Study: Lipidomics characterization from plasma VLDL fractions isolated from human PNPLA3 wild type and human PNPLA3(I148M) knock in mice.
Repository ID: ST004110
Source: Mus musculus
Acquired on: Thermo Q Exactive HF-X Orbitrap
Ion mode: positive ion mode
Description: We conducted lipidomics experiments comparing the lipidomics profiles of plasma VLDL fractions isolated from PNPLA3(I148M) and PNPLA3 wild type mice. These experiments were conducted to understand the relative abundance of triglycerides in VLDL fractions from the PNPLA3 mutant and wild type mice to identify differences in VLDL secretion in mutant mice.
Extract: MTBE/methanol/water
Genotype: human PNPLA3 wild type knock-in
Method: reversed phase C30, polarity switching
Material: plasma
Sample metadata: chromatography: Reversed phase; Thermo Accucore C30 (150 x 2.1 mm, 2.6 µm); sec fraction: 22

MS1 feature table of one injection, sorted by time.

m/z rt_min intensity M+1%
329.245 24.60 1.4e5 -
263.187 24.60 1.4e5 -
1014.998 24.62 2.2e5 -
266.196 24.62 2.1e5 -
271.176 24.62 1.8e5 -
859.761 24.62 1.8e5 -
311.183 24.62 1.7e5 -
254.161 24.62 1.7e5 -
419.315 24.62 1.6e5 -
209.165 24.62 1.5e5 -
986.890 24.63 3.5e5 -
1078.165 24.63 1.7e5 -
354.285 24.63 1.5e5 -
327.008 24.64 2.4e5 -
231.120 24.64 2.3e5 -
1100.093 24.64 1.7e5 -
440.314 24.64 1.3e5 -
524.367 24.66 2.1e5 -
998.031 24.66 1.7e5 -
475.393 24.66 1.7e5 -
210.085 24.66 1.5e5 -
213.171 24.66 1.5e5 -
365.155 24.66 1.4e5 -
204.159 24.67 2.2e5 -
229.105 24.67 1.9e5 -
496.385 24.67 1.8e5 -
814.715 24.69 2.9e5 -
477.478 24.69 2.0e5 -
750.753 24.69 1.9e5 -
297.167 24.69 1.9e5 -
252.181 24.69 1.8e5 -
338.217 24.70 1.9e5 -
830.710 24.70 1.6e5 -
251.125 24.70 1.5e5 -
1044.031 24.72 2.0e5 -
739.704 24.72 1.6e5 -
571.461 24.72 1.6e5 -
668.618 24.73 2.1e5 -
224.932 24.73 1.8e5 -
589.603 24.73 1.6e5 -
453.398 24.73 1.6e5 -
310.112 24.73 1.6e5 -
321.264 24.73 1.6e5 -
453.326 24.73 1.6e5 -
222.171 24.73 1.5e5 -
778.784 24.73 1.4e5 -
547.289 24.75 1.9e5 -
1128.125 24.75 1.8e5 -
214.180 24.75 1.6e5 -
297.192 24.75 1.3e5 -
688.639 24.76 4.7e5 -
266.147 24.76 1.8e5 -
1012.014 24.76 1.7e5 -
621.600 24.76 1.6e5 -
281.135 24.78 5.9e5 -
757.693 24.78 2.3e5 -
686.655 24.78 1.9e5 -
1009.061 24.78 1.9e5 -
407.335 24.78 1.9e5 -
293.197 24.78 1.5e5 -
349.234 24.78 1.4e5 -
709.613 24.79 4.8e5 -
381.340 24.79 2.1e5 -
719.650 24.80 2.1e5 -
874.786 24.80 1.6e5 -
429.319 24.80 1.3e5 -
294.155 24.82 2.5e5 -
204.124 24.82 2.1e5 -
1182.185 24.82 1.8e5 -
261.066 24.82 1.6e5 -
224.150 24.82 1.6e5 -
252.909 24.82 1.4e5 -
937.007 24.83 5.0e5 -
323.182 24.83 2.3e5 -
722.721 24.83 1.6e5 -
685.436 24.85 3.1e5 -
540.448 24.85 2.2e5 -
255.218 24.85 2.1e5 -
791.690 24.85 1.8e5 -
228.146 24.85 1.7e5 -
293.209 24.85 1.7e5 -
233.101 24.85 1.2e5 -
735.638 24.85 1.2e5 -
494.477 24.86 1.9e5 -
605.601 24.86 1.8e5 -
262.050 24.86 1.7e5 -
279.157 24.86 1.7e5 -
281.233 24.86 1.6e5 -
333.188 24.88 4.0e5 -
1041.051 24.88 1.8e5 -
522.508 24.88 1.6e5 -
220.106 24.88 1.5e5 -
257.136 24.88 1.3e5 -
392.313 24.89 4.2e5 -
275.147 24.89 1.8e5 -
293.172 24.89 1.7e5 -
213.171 24.89 1.5e5 -
270.142 24.91 2.3e5 -
1128.127 24.91 1.8e5 -
443.183 24.92 4.3e5 -
